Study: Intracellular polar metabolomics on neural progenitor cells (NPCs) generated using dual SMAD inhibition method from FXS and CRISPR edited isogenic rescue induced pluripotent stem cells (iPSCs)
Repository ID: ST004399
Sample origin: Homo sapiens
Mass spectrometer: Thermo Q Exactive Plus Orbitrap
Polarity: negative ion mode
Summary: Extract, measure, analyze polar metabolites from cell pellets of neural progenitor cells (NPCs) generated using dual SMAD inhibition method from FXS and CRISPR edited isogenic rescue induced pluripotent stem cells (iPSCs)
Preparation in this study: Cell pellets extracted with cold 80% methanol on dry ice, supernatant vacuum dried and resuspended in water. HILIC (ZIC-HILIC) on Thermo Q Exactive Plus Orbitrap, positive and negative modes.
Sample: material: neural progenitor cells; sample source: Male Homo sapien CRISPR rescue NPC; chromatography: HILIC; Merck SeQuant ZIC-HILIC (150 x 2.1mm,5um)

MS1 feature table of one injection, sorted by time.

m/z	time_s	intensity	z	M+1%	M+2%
209.154	125	5.5e5	-	-	-
616.472	125	3.4e5	1	41	-
417.156	125	1.4e5	1	31	-
169.122	125	1.1e5	-	-	-
134.894	125	9.9e4	-	-	-
401.161	125	9.9e4	-	-	-
113.060	125	8.0e4	-	-	-
95.060	125	7.8e4	-	-	-
273.135	125	8.3e4	-	-	-
506.325	125	7.1e4	1	43	-
365.139	126	7.1e5	1	25	-
763.562	126	4.7e5	1	44	19
502.295	126	4.1e5	1	27	-
329.190	126	1.5e5	1	16	-
161.060	126	1.4e5	-	-	-
199.133	126	1.4e5	-	-	-
478.294	126	6.0e5	1	26	-
480.310	126	1.8e5	1	26	-
165.040	127	3.3e5	-	-	-
893.498	127	1.7e5	1	51	-
213.149	127	1.3e5	-	-	-
155.107	129	3.6e5	-	-	-
221.082	129	2.9e5	1	12	-
452.279	129	2.9e5	1	23	-
582.342	129	1.8e5	1	34	-
937.525	129	9.9e4	-	-	-
177.091	130	6.3e5	-	-	-
805.445	130	2.5e5	1	49	-
849.472	130	2.5e5	1	44	-
761.419	130	2.4e5	1	42	-
717.393	130	1.9e5	1	34	-
188.093	130	1.5e5	-	-	-
223.110	130	1.5e5	-	-	-
155.070	130	1.4e5	-	-	-
221.094	130	1.2e5	-	-	-
212.057	130	1.1e5	-	-	-
193.086	130	1.1e5	-	-	-
435.252	130	1.0e5	1	19	-
158.054	130	1.0e5	-	-	-
79.029	130	9.9e4	-	-	-
187.073	130	8.4e4	-	-	-
197.082	130	7.9e4	-	-	-
765.450	130	7.4e4	-	-	-
244.120	130	7.4e4	-	-	-
172.051	130	7.3e4	-	-	-
153.055	130	7.1e4	-	-	-
450.263	131	1.8e5	1	23	-
629.340	131	9.0e4	1	33	-
677.397	131	7.9e4	1	41	-
556.326	132	2.4e5	1	29	-
673.366	132	2.1e5	1	33	9
107.037	132	2.0e5	-	-	-
119.049	132	1.6e5	-	-	-
115.029	132	1.3e5	-	-	-
482.255	132	1.1e5	2	55	-
117.045	132	1.1e5	-	-	-
135.038	132	9.5e4	-	-	-
177.055	132	8.7e4	-	-	-
163.075	133	1.8e5	-	-	-
409.236	133	1.2e5	-	-	-
112.050	135	5.6e5	-	-	-
180.077	135	1.1e5	-	-	-
149.071	135	9.3e4	-	-	-
483.262	135	8.1e4	2	39	-
84.044	135	7.0e4	-	-	-
199.115	136	4.6e5	-	-	-
242.176	137	6.6e5	1	14	-
201.113	137	8.9e4	-	-	-
141.091	137	8.7e4	-	-	-
136.998	137	7.9e4	-	-	-
171.077	137	7.5e4	-	-	-
148.039	137	7.5e4	-	-	-
203.001	139	4.5e5	-	-	-
111.044	139	8.8e4	-	-	-
415.140	139	1.6e5	1	26	-
720.899	140	1.2e5	-	-	-
229.108	140	1.0e5	-	-	-
154.983	140	1.0e5	-	-	-
185.117	140	1.0e5	-	-	-
188.038	140	8.0e4	-	-	-
122.975	140	7.3e4	-	-	-
173.117	140	7.1e4	-	-	-
207.012	142	3.6e5	-	-	-
153.030	142	1.4e5	-	-	-
127.075	142	1.3e5	-	-	-
367.155	142	1.3e5	1	24	-
100.003	142	1.2e5	-	-	-
182.046	142	1.2e5	-	-	-
97.003	142	1.2e5	-	-	-
115.014	142	1.2e5	-	-	-
72.992	142	1.1e5	-	-	-
100.998	142	1.1e5	-	-	-
94.040	142	1.0e5	-	-	-
106.036	142	1.0e5	-	-	-
95.060	142	8.8e4	-	-	-
146.046	142	8.1e4	-	-	-
174.041	142	7.2e4	-	-	-
514.285	142	1.1e5	1	34	-
171.102	143	3.3e5	-	-	-
215.092	143	2.0e5	-	-	-
